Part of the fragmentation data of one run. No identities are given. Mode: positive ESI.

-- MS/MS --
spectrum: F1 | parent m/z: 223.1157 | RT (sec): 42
# M/Z | Int. (%)
88.0200 | 3
118.0594 | 4
118.8906 | 5
119.0494 | 4
119.0745 | 4
120.0573 | 4
120.0757 | 3
129.0671 | 5
132.0799 | 4
144.0486 | 3
148.1128 | 4
158.0950 | 40
176.1080 | 100
177.1097 | 12
198.9634 | 5
200.0004 | 4
201.9796 | 5
216.9787 | 4

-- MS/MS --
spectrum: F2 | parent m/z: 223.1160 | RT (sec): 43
# M/Z | Int. (%)
92.0684 | 10
102.0547 | 4
107.0488 | 5
108.0783 | 6
120.0709 | 11
130.0643 | 12
131.0510 | 6
139.1095 | 5
158.0963 | 9
167.0326 | 6
176.0416 | 5
176.0772 | 7
176.1069 | 100
177.0783 | 5
177.1084 | 15
179.1252 | 7
184.1642 | 5
184.9742 | 6
195.9635 | 7
206.1012 | 7
216.9767 | 12
218.0742 | 5

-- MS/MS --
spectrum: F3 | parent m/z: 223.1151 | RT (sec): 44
# M/Z | Int. (%)
84.9596 | 5
97.9684 | 3
116.0611 | 2
119.0709 | 3
120.0760 | 3
125.0005 | 5
131.0831 | 8
134.0967 | 3
143.0748 | 4
149.0565 | 3
151.1221 | 5
158.0952 | 11
176.1067 | 100
177.1126 | 4
182.1924 | 4
190.7844 | 5
191.0573 | 4
207.1370 | 3
215.0240 | 4
216.9575 | 3

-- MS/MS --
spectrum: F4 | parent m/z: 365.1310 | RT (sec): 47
# M/Z | Int. (%)
87.0864 | 57
119.0863 | 66
159.9737 | 43
178.0090 | 57
195.1201 | 94
210.9227 | 38
216.8934 | 60
237.0595 | 38
245.0192 | 45
249.0389 | 60
268.0463 | 45
298.9790 | 47
307.1871 | 40
310.1978 | 55
327.1957 | 47
331.2832 | 49
335.1824 | 42
339.2272 | 47
342.0448 | 36
355.2187 | 38
363.1841 | 70
363.2176 | 100

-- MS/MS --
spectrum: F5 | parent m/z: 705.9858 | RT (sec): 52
# M/Z | Int. (%)
125.0292 | 7
207.9241 | 7
274.8897 | 7
288.9290 | 8
364.0448 | 10
365.0973 | 12
365.1239 | 8
365.2128 | 10
390.9394 | 9
398.8974 | 9
462.4110 | 10
542.0062 | 9
545.9332 | 10
546.2165 | 9
556.7668 | 10
602.0219 | 9
613.2470 | 12
644.0109 | 100
645.0187 | 8
645.1199 | 12
650.9830 | 10
705.9863 | 9

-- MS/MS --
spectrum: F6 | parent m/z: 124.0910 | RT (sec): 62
# M/Z | Int. (%)
107.0167 | 11
124.0875 | 100

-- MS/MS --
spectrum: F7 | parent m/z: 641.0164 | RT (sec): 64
# M/Z | Int. (%)
199.0689 | 43
230.9216 | 49
240.9585 | 43
246.9231 | 68
264.9979 | 87
275.9496 | 64
308.3502 | 40
337.1115 | 62
386.8062 | 43
393.0854 | 45
398.8380 | 47
411.0636 | 60
476.7540 | 45
500.9884 | 43
520.0075 | 47
521.0020 | 45
538.9638 | 47
540.0067 | 70
569.9410 | 53
574.9595 | 72
602.0129 | 100
602.0687 | 68

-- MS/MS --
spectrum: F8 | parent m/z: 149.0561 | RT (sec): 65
# M/Z | Int. (%)
84.0381 | 14
105.0314 | 18
106.0373 | 8
122.0147 | 5
124.9765 | 11
132.0038 | 5
132.0313 | 9
132.1034 | 8
145.0066 | 7
149.0595 | 100

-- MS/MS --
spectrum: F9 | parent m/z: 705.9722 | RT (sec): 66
# M/Z | Int. (%)
84.9583 | 8
86.9080 | 10
89.1072 | 8
125.0362 | 8
138.0487 | 10
194.0650 | 8
243.9770 | 7
320.0787 | 7
365.1395 | 9
406.9660 | 8
411.0702 | 7
434.8309 | 7
448.1844 | 9
466.9632 | 7
510.4269 | 7
576.8958 | 7
622.0338 | 25
634.6736 | 8
643.9244 | 12
644.0089 | 100
644.9973 | 12
705.9813 | 22

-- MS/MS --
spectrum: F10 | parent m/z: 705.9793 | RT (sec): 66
# M/Z | Int. (%)
116.9853 | 8
216.2588 | 11
227.9217 | 6
267.9795 | 6
287.9554 | 7
297.9184 | 6
304.9389 | 6
306.9451 | 6
316.9507 | 6
374.9787 | 8
428.1394 | 7
488.7512 | 8
496.4542 | 7
496.9987 | 6
557.1111 | 6
582.0213 | 7
601.9059 | 6
602.0218 | 8
640.8385 | 6
644.0082 | 100
645.0110 | 20
705.9806 | 24

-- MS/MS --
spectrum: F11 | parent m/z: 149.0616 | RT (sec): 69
# M/Z | Int. (%)
83.0087 | 5
84.9585 | 9
88.9546 | 3
102.9707 | 6
105.0331 | 13
122.0173 | 5
127.0266 | 5
130.0056 | 7
134.0401 | 6
147.0471 | 7
149.0593 | 100

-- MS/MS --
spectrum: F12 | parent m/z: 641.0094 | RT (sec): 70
# M/Z | Int. (%)
138.0568 | 25
186.9647 | 30
220.0244 | 37
230.0302 | 35
245.9339 | 28
269.9860 | 38
326.1547 | 30
329.9405 | 45
453.1770 | 34
472.2982 | 46
477.9839 | 31
492.8450 | 37
529.6704 | 27
538.0179 | 35
539.9849 | 27
571.8472 | 45
572.3934 | 42
574.7745 | 44
602.0239 | 100
603.5214 | 42
622.0291 | 45
625.0437 | 32

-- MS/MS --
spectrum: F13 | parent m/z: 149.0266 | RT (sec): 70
# M/Z | Int. (%)
77.0350 | 32
105.0319 | 100
126.9645 | 57
130.0057 | 48
132.0061 | 43
135.0312 | 70

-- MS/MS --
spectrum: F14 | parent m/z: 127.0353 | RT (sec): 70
# M/Z | Int. (%)
84.0438 | 10
84.9590 | 27
86.9566 | 3
102.9715 | 18
109.0307 | 11
110.0657 | 4
114.9711 | 5
127.0386 | 100

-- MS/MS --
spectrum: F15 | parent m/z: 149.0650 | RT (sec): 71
# M/Z | Int. (%)
88.0745 | 19
99.0512 | 17
105.0342 | 100
129.9550 | 15
130.0855 | 25
132.0055 | 25
134.0577 | 15
138.9545 | 15

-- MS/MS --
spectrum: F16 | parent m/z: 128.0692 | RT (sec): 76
# M/Z | Int. (%)
76.9808 | 83
86.0174 | 75
99.0396 | 90
109.0315 | 100
110.0575 | 57
114.9757 | 85
128.0688 | 73

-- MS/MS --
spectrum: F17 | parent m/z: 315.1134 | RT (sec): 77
# M/Z | Int. (%)
105.0335 | 17
110.9741 | 3
136.9324 | 4
148.0886 | 4
149.0309 | 4
149.0597 | 100
150.0606 | 14
193.0297 | 3
194.9565 | 2
199.1548 | 5
214.9967 | 4
221.0195 | 3
225.9999 | 2
230.0443 | 3
231.0186 | 4
234.1137 | 2
242.0177 | 4
263.1383 | 3
274.9667 | 4
292.9313 | 5
297.2387 | 4

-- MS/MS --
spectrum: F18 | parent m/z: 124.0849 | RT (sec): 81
# M/Z | Int. (%)
84.9622 | 10
90.9453 | 10
95.0816 | 9
97.0895 | 8
102.9689 | 9
107.0554 | 5
114.9737 | 5
124.0858 | 100

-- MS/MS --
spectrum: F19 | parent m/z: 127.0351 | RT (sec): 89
# M/Z | Int. (%)
82.0676 | 15
83.0515 | 15
84.9377 | 13
84.9594 | 100
102.9738 | 22
103.9530 | 11
108.0364 | 10
109.0636 | 17

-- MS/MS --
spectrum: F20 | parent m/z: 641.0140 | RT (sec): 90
# M/Z | Int. (%)
186.1286 | 38
274.9270 | 42
284.9573 | 39
311.8627 | 39
331.9608 | 39
382.9119 | 47
388.1087 | 42
388.8564 | 33
391.9523 | 39
404.8311 | 53
407.9064 | 34
455.9853 | 33
465.8489 | 58
496.7499 | 33
505.8917 | 45
521.5666 | 50
536.2308 | 38
555.4894 | 75
556.9623 | 44
603.0190 | 100
622.0274 | 41
639.1578 | 38

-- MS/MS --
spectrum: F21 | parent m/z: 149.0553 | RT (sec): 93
# M/Z | Int. (%)
84.0429 | 25
84.9594 | 23
99.0005 | 25
104.0091 | 33
105.0326 | 100
126.9729 | 29
130.0871 | 51
133.0079 | 19
134.9981 | 29

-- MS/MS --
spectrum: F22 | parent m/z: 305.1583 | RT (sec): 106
# M/Z | Int. (%)
86.0945 | 7
113.0562 | 11
131.0130 | 8
148.0798 | 10
160.0785 | 9
174.0424 | 7
175.0421 | 11
177.0129 | 8
185.8127 | 5
198.0737 | 7
245.9784 | 6
265.9312 | 13
276.9343 | 7
288.1349 | 8
303.1575 | 8
305.1585 | 100

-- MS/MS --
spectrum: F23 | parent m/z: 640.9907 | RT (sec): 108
# M/Z | Int. (%)
135.0070 | 22
168.0702 | 23
223.8931 | 22
232.9115 | 30
250.9727 | 25
269.0793 | 28
272.0888 | 34
277.8778 | 31
297.9653 | 25
299.2673 | 25
310.8875 | 24
330.6978 | 25
417.9619 | 25
428.0188 | 31
462.9878 | 33
482.8287 | 24
546.0469 | 26
585.2500 | 33
599.2366 | 27
602.0256 | 100
622.0226 | 35
636.5153 | 23

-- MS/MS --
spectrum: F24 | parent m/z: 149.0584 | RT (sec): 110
# M/Z | Int. (%)
95.0515 | 4
99.0043 | 5
105.0355 | 10
106.0481 | 4
106.9864 | 5
121.0268 | 4
131.0139 | 4
131.0714 | 3
138.0286 | 6
149.0599 | 100

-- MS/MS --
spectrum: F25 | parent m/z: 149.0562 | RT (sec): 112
# M/Z | Int. (%)
93.0222 | 44
97.9913 | 26
105.0329 | 100
106.0356 | 56
126.0186 | 32
128.0445 | 31
130.0853 | 37
132.0040 | 46
134.0567 | 52
147.0362 | 57

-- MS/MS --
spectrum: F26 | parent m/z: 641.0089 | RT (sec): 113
# M/Z | Int. (%)
125.0003 | 44
149.0565 | 43
185.0378 | 38
258.9125 | 27
316.9487 | 26
322.9791 | 45
345.1827 | 35
371.1367 | 29
373.9627 | 34
399.2567 | 27
417.9647 | 35
453.2931 | 34
455.9637 | 40
475.9795 | 35
508.9914 | 48
522.9512 | 45
551.5225 | 31
589.2401 | 31
592.9560 | 30
599.9666 | 41
602.0278 | 100
624.0038 | 29

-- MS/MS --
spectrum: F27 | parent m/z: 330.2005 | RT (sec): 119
# M/Z | Int. (%)
86.0944 | 20
105.0350 | 10
121.0878 | 10
135.0442 | 8
149.0586 | 100
156.0725 | 10
157.0820 | 5
165.0536 | 5
166.0514 | 6
185.1486 | 6
194.0027 | 5
194.1299 | 5
210.0093 | 7
230.0843 | 9
247.1010 | 6
265.1286 | 8
283.6931 | 9
288.9591 | 8
295.1994 | 9
303.1240 | 6
305.9472 | 7
311.1485 | 7

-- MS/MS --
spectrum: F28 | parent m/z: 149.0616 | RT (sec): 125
# M/Z | Int. (%)
80.9939 | 6
91.0560 | 9
105.0346 | 18
105.0707 | 7
110.0114 | 7
118.0356 | 7
130.0833 | 11
137.1387 | 6
149.0606 | 100

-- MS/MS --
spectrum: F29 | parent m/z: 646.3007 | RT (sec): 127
# M/Z | Int. (%)
138.0538 | 20
139.0547 | 5
168.0680 | 22
186.0780 | 8
187.1455 | 9
189.0439 | 5
197.1421 | 5
204.0875 | 32
216.0948 | 4
329.1825 | 7
337.1001 | 7
348.9552 | 4
366.1395 | 24
367.1445 | 5
425.1598 | 4
512.1736 | 5
561.3153 | 7
562.3401 | 9
565.2775 | 9
580.2616 | 4
643.8721 | 4
644.0104 | 100

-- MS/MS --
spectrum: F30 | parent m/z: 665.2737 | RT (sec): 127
# M/Z | Int. (%)
138.0529 | 14
144.0648 | 10
145.0456 | 10
168.0665 | 13
189.0170 | 7
205.0853 | 9
212.9795 | 7
243.9350 | 9
323.6518 | 10
330.0550 | 7
348.0110 | 10
455.9503 | 7
474.1130 | 8
522.9399 | 8
527.8535 | 10
536.9301 | 8
572.8723 | 8
581.7266 | 14
618.9778 | 7
622.0308 | 100
641.0079 | 9
665.2678 | 32

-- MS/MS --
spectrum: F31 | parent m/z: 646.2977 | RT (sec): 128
# M/Z | Int. (%)
85.0296 | 4
126.0547 | 7
127.0349 | 3
138.0546 | 20
139.0572 | 3
168.0630 | 10
186.0761 | 7
187.1455 | 8
204.0861 | 40
216.0941 | 3
337.0677 | 3
337.1009 | 5
366.1441 | 16
367.1449 | 6
462.8813 | 3
467.9947 | 3
484.2437 | 5
561.3318 | 12
562.3279 | 6
573.6005 | 3
643.9260 | 4
644.0085 | 100

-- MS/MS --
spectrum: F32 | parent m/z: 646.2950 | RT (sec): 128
# M/Z | Int. (%)
138.0558 | 4
168.0646 | 4
186.0710 | 3
204.0844 | 11
284.0810 | 3
316.0310 | 3
337.1071 | 12
350.2621 | 3
366.1389 | 12
367.1313 | 2
373.9453 | 3
430.2442 | 2
484.2576 | 5
498.3718 | 2
525.8732 | 2
561.3254 | 6
562.2852 | 4
597.6645 | 2
598.1130 | 3
628.7706 | 3
643.9142 | 4
644.0106 | 100

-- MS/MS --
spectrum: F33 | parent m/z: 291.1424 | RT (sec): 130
# M/Z | Int. (%)
84.9569 | 9
107.0487 | 6
123.0729 | 7
134.0842 | 8
139.0394 | 11
165.0584 | 13
184.0307 | 8
201.1178 | 9
206.9761 | 7
212.0183 | 13
218.9904 | 7
222.0710 | 8
229.1134 | 15
243.0870 | 11
247.1161 | 8
258.2304 | 16
261.0960 | 28
274.1667 | 11
275.1097 | 8
283.0564 | 12
284.9225 | 8
291.1455 | 100

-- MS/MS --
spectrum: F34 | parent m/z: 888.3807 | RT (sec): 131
# M/Z | Int. (%)
144.0675 | 10
156.0135 | 31
197.1251 | 10
204.0867 | 22
204.9818 | 11
269.9373 | 19
271.0283 | 57
273.0323 | 10
366.1397 | 13
367.1475 | 12
379.9319 | 9
395.9658 | 14
464.0882 | 11
475.9842 | 9
502.6848 | 10
527.9164 | 11
533.1648 | 13
558.0150 | 12
622.0283 | 100
623.0449 | 31
862.4691 | 11
874.0049 | 10

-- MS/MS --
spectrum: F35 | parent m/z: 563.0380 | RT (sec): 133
# M/Z | Int. (%)
108.0422 | 6
156.0117 | 8
221.9377 | 9
225.0238 | 7
230.0652 | 6
271.0305 | 7
293.0130 | 100
294.0106 | 11
295.0124 | 12
311.0243 | 16
312.0273 | 9
337.1095 | 6
378.0143 | 8
386.9979 | 8
414.6666 | 7
437.0632 | 7
443.0304 | 5
474.4988 | 7
506.6149 | 6
517.9136 | 8
531.4836 | 7
549.1664 | 6

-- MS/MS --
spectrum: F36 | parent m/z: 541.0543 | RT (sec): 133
# M/Z | Int. (%)
108.0435 | 6
131.0838 | 4
156.0116 | 33
157.0115 | 4
189.1287 | 4
195.9780 | 5
230.1423 | 4
259.9978 | 6
271.0331 | 100
272.0331 | 19
273.0291 | 3
345.0036 | 5
357.1697 | 6
401.0177 | 3
406.9658 | 4
410.1642 | 4
413.0181 | 5
421.0380 | 4
439.0420 | 5
444.9233 | 4
494.2409 | 3
512.9514 | 4

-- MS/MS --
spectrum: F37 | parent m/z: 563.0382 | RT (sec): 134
# M/Z | Int. (%)
91.0390 | 8
205.9217 | 7
253.1571 | 7
263.9135 | 9
272.0044 | 8
293.0145 | 100
330.0953 | 9
346.0515 | 9
349.9395 | 9
361.1853 | 8
364.8854 | 7
394.2370 | 10
418.9361 | 9
431.0000 | 8
440.9733 | 7
448.2035 | 7
454.9286 | 9
461.0062 | 12
485.0717 | 10
485.2858 | 9
513.9608 | 8
515.5829 | 8

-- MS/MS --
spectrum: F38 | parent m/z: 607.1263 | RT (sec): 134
# M/Z | Int. (%)
169.1358 | 6
190.0432 | 6
204.0827 | 5
254.9444 | 7
295.0961 | 7
326.9810 | 6
337.1065 | 100
337.1794 | 5
338.1072 | 37
339.1154 | 5
355.1088 | 5
400.2665 | 5
410.9963 | 10
432.9391 | 5
446.9557 | 9
452.4949 | 5
460.9556 | 6
474.0021 | 5
481.1248 | 6
509.6758 | 5
524.9388 | 6
544.4236 | 5

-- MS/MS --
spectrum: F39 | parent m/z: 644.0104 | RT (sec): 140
# M/Z | Int. (%)
138.0553 | 6
186.0852 | 7
194.0698 | 8
204.0863 | 5
279.0279 | 6
311.9501 | 5
314.1815 | 7
380.0038 | 6
384.3646 | 5
396.1615 | 8
448.0192 | 6
477.5223 | 5
491.6979 | 5
540.0947 | 5
582.0202 | 5
601.9758 | 5
602.0194 | 11
603.0285 | 6
609.1947 | 6
641.0007 | 26
641.5134 | 9
644.0083 | 100

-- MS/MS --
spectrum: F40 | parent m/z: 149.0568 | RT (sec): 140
# M/Z | Int. (%)
84.9611 | 8
88.0240 | 10
91.0528 | 9
105.0323 | 19
113.0135 | 7
120.0461 | 7
121.0262 | 8
121.0636 | 6
130.0867 | 6
132.0062 | 13
149.0594 | 100

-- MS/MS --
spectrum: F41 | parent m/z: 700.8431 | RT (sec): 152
# M/Z | Int. (%)
126.0539 | 19
138.0540 | 51
144.0667 | 12
168.0652 | 53
171.1145 | 17
186.0762 | 27
187.0800 | 8
199.1062 | 19
199.1842 | 8
204.0881 | 93
205.0957 | 11
294.1859 | 8
312.1912 | 9
366.1403 | 100
444.2455 | 46
445.2502 | 18
619.8251 | 20
620.8054 | 8
622.0365 | 9
644.0095 | 19
670.4165 | 20
671.4224 | 14

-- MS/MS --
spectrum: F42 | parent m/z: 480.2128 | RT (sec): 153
# M/Z | Int. (%)
86.0925 | 100
87.0701 | 71
110.0694 | 48
149.0556 | 49
168.0636 | 79
189.0479 | 40
209.9673 | 52
216.0340 | 44
254.9342 | 54
275.0528 | 41
279.0449 | 41
289.1240 | 43
306.0295 | 43
310.1064 | 38
333.1652 | 41
337.1064 | 89
338.9966 | 38
355.1736 | 52
389.0984 | 38
460.2713 | 46
461.1478 | 40
477.7630 | 43

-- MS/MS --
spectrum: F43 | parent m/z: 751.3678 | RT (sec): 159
# M/Z | Int. (%)
98.0602 | 10
126.0544 | 28
138.0549 | 38
144.0644 | 13
168.0684 | 28
181.1025 | 10
186.0749 | 12
204.0886 | 60
228.0847 | 10
250.1464 | 10
312.1863 | 13
366.1409 | 100
366.1823 | 10
394.8694 | 11
433.4642 | 11
528.2463 | 10
545.2971 | 25
546.3044 | 13
584.8590 | 10
600.0059 | 10
641.0010 | 13
723.9965 | 10

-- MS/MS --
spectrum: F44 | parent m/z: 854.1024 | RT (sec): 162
# M/Z | Int. (%)
116.0737 | 13
196.0625 | 10
204.0840 | 11
233.0551 | 16
233.0826 | 81
234.0884 | 28
342.9412 | 9
371.1963 | 13
398.3385 | 9
445.3454 | 10
499.0792 | 12
506.9641 | 8
523.4634 | 12
534.8259 | 9
535.1996 | 9
548.8243 | 11
609.9872 | 9
622.0208 | 21
643.9412 | 16
644.0121 | 100
645.0236 | 34
786.2601 | 9

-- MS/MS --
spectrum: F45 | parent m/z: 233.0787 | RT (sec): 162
# M/Z | Int. (%)
105.0351 | 9
140.0211 | 8
144.1103 | 9
149.1106 | 7
151.9393 | 9
165.1269 | 10
186.1091 | 8
186.9937 | 6
207.0551 | 6
214.9061 | 6
215.0251 | 10
216.1012 | 11
229.9986 | 5
233.0802 | 100

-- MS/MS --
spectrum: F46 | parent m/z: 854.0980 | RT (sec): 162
# M/Z | Int. (%)
121.8585 | 6
168.0652 | 7
233.0784 | 100
234.0830 | 19
234.9891 | 7
306.9189 | 6
336.9030 | 5
350.4046 | 6
354.0515 | 6
397.6580 | 10
486.8983 | 5
487.8324 | 6
493.4955 | 6
498.0035 | 6
504.4109 | 8
528.6055 | 6
607.0117 | 5
643.9329 | 8
644.0116 | 62
644.1349 | 12
645.0117 | 23
670.0573 | 5

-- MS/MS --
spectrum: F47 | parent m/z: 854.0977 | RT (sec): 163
# M/Z | Int. (%)
75.0438 | 10
185.8924 | 6
233.0444 | 12
233.0768 | 75
234.0643 | 6
320.8435 | 5
327.9691 | 7
445.4395 | 6
463.9464 | 6
477.0406 | 5
483.5818 | 6
491.3746 | 7
498.2762 | 9
592.8531 | 6
641.0327 | 7
644.0088 | 100
645.0103 | 23
645.0644 | 7
669.1578 | 5
753.4974 | 7
842.8850 | 6
850.3132 | 5

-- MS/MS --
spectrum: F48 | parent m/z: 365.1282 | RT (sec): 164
# M/Z | Int. (%)
128.1043 | 66
160.0766 | 39
175.0369 | 54
199.0450 | 49
207.1166 | 41
225.0910 | 51
283.0178 | 95
332.9771 | 39
337.2029 | 100
339.2097 | 66
341.6642 | 46
347.0329 | 71

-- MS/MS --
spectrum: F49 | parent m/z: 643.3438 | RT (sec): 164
# M/Z | Int. (%)
168.0669 | 35
196.9888 | 32
224.1317 | 35
225.1503 | 45
230.9880 | 46
254.9199 | 45
267.0604 | 47
274.9328 | 35
287.0130 | 32
362.9386 | 54
370.8994 | 34
415.9710 | 54
422.1342 | 34
449.0878 | 34
481.3764 | 41
491.0245 | 41
532.5355 | 41
559.2544 | 43
562.0273 | 57
602.0345 | 43
607.2981 | 36
641.0057 | 100

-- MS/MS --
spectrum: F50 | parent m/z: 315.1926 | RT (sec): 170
# M/Z | Int. (%)
105.0340 | 18
112.0778 | 6
116.0041 | 3
124.0893 | 5
135.9436 | 5
142.1108 | 5
142.1229 | 4
144.0930 | 5
149.0587 | 100
150.0654 | 13
160.1335 | 8
163.0203 | 4
171.1156 | 4
197.1271 | 6
203.1792 | 5
204.0586 | 4
253.1965 | 7
259.9106 | 4
263.0028 | 5
271.1346 | 4
271.1935 | 5
296.9084 | 4

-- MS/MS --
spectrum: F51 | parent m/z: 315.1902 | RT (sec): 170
# M/Z | Int. (%)
86.0948 | 4
105.0332 | 21
107.0722 | 6
115.9858 | 4
133.0885 | 5
142.1293 | 4
149.0588 | 100
150.0645 | 10
160.0025 | 4
160.1308 | 4
179.0131 | 4
225.1040 | 5
229.0802 | 6
230.8943 | 5
232.1418 | 4
253.1913 | 9
256.9795 | 4
262.0528 | 5
270.9244 | 3
271.1993 | 5
273.0068 | 3
313.2180 | 5

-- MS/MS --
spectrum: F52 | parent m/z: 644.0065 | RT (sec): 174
# M/Z | Int. (%)
168.9364 | 8
233.9301 | 7
248.9080 | 7
258.8584 | 6
274.9261 | 5
314.9184 | 6
371.1134 | 5
383.9229 | 6
445.8361 | 5
478.1374 | 5
515.1414 | 6
523.0724 | 7
525.2850 | 5
544.8837 | 7
577.2200 | 7
602.0167 | 7
602.0502 | 6
628.2513 | 7
641.0043 | 19
641.4901 | 7
642.0298 | 8
644.0101 | 100

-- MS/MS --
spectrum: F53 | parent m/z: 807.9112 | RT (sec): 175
# M/Z | Int. (%)
126.0557 | 12
138.0547 | 41
139.0562 | 10
168.0657 | 33
169.0708 | 5
171.1128 | 6
181.0914 | 4
186.0777 | 14
204.0887 | 57
227.1881 | 4
358.1223 | 4
366.1396 | 100
367.1429 | 16
368.1412 | 6
427.2222 | 6
474.8216 | 4
644.0159 | 10
658.3865 | 17
659.3928 | 8
685.5023 | 4
726.8937 | 8
753.4487 | 5

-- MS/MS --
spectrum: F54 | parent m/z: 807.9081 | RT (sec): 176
# M/Z | Int. (%)
126.0567 | 16
138.0553 | 45
139.0563 | 5
168.0652 | 29
169.0703 | 5
171.1154 | 6
181.0956 | 8
183.1076 | 5
186.0750 | 22
204.0876 | 51
205.0885 | 9
215.1402 | 4
284.1646 | 5
312.1964 | 6
366.1399 | 100
367.1401 | 17
368.1442 | 6
426.2383 | 8
645.8530 | 11
658.3813 | 39
659.3775 | 8
727.3913 | 5

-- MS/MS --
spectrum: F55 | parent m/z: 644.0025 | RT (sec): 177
# M/Z | Int. (%)
149.0699 | 3
158.9657 | 2
167.9618 | 2
298.8958 | 2
312.9612 | 3
333.1568 | 3
341.3758 | 3
371.9804 | 3
382.0980 | 2
405.9215 | 3
477.1092 | 3
491.3622 | 3
503.6564 | 5
504.0615 | 2
524.0689 | 3
524.5359 | 3
603.0363 | 3
603.2913 | 2
626.0074 | 3
630.2198 | 2
641.0092 | 20
644.0112 | 100

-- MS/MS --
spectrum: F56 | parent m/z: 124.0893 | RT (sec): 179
# M/Z | Int. (%)
83.0590 | 9
84.0435 | 8
84.9563 | 20
124.0863 | 100

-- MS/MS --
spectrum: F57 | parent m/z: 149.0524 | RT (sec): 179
# M/Z | Int. (%)
77.0367 | 15
91.0518 | 17
105.0290 | 100
130.0879 | 43
132.0051 | 38
136.0480 | 17
147.0773 | 28

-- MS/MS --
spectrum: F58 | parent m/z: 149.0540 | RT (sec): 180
# M/Z | Int. (%)
105.0331 | 66
121.1006 | 56
126.9763 | 72
130.0101 | 66
132.0056 | 78
138.9877 | 75
142.9876 | 100

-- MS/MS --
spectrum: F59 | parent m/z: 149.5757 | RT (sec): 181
# M/Z | Int. (%)
77.0373 | 25
95.0157 | 28
95.0447 | 28
105.0336 | 100
113.9612 | 30
118.9861 | 22
121.0252 | 26
131.9888 | 28
132.0031 | 48

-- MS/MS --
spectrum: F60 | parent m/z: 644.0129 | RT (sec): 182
# M/Z | Int. (%)
75.0427 | 4
86.0408 | 4
194.1077 | 4
198.9980 | 5
257.0247 | 5
305.0081 | 4
306.0128 | 4
337.0988 | 7
348.6670 | 5
349.8690 | 4
366.1895 | 4
444.2292 | 5
523.1108 | 6
528.8952 | 4
541.2083 | 4
602.0319 | 15
618.7980 | 5
622.0324 | 6
640.9997 | 14
641.5200 | 5
642.3098 | 4
644.0171 | 100

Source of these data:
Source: Homo sapiens
Acquired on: impact
Preparation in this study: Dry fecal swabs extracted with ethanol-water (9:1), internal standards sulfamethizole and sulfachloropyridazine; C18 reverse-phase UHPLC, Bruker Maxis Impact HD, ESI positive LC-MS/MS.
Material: feces
Clinical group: healthy
Method: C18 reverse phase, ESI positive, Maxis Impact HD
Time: day 18
Extract: ethanol-water (9:1)
Study: Malawi Legume Study
Tags: Stool, metabolomics
